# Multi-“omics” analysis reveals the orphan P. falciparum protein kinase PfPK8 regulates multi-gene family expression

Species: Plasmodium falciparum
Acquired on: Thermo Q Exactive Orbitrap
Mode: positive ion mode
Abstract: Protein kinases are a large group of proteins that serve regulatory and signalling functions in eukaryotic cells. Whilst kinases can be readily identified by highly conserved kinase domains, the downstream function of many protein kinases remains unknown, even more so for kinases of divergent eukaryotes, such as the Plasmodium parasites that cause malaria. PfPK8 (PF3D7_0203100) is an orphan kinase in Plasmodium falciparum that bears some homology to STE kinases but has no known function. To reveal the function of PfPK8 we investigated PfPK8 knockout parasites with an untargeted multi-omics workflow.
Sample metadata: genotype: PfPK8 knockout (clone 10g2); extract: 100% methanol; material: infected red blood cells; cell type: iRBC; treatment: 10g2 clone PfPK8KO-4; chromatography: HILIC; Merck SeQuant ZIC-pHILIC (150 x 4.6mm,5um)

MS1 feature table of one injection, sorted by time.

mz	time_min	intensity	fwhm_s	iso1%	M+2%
760.585	28.63	7.5e5	30	-	-
461.342	28.63	7.2e5	17	-	-
566.930	28.63	6.2e5	5	-	-
229.181	28.63	4.3e5	7	-	-
186.149	28.63	2.5e5	15	-	-
355.244	28.63	2.1e5	5	-	-
227.199	28.65	6.4e5	13	-	-
788.545	28.65	5.0e5	5	-	-
742.535	28.65	4.4e5	7	-	-
259.166	28.65	3.4e5	6	-	-
186.185	28.65	2.2e5	8	-	-
251.164	28.65	1.7e5	6	-	-
453.257	28.66	1.3e6	7	-	-
343.306	28.66	9.1e5	27	21	-
788.614	28.66	8.7e5	39	-	-
342.258	28.66	8.4e5	16	-	-
454.414	28.66	6.9e5	16	-	-
235.913	28.66	6.3e5	15	-	-
347.751	28.66	5.5e5	5	-	-
452.333	28.66	5.2e5	17	-	-
228.232	28.66	4.8e5	16	-	-
749.581	28.66	2.1e5	17	-	-
270.211	28.66	1.9e5	15	-	-
483.318	28.66	1.7e5	4	-	-
233.915	28.69	6.9e5	28	-	-
526.379	28.74	2.0e5	6	-	-
214.144	28.74	1.9e5	11	-	-
180.102	28.74	1.6e5	10	-	-
314.248	28.74	1.5e5	10	-	-
716.520	28.75	4.1e5	17	-	-
116.107	28.75	3.2e5	9	-	-
792.560	28.75	1.9e5	21	-	-
210.149	28.77	1.4e5	9	-	-
159.113	28.77	1.2e5	6	-	-
122.096	28.79	8.9e5	24	-	-
763.604	28.79	7.3e5	34	-	-
761.587	28.79	4.0e5	12	-	-
163.133	28.79	2.7e5	7	-	-
354.239	28.79	1.5e5	11	-	-
143.118	28.80	5.2e5	15	-	-
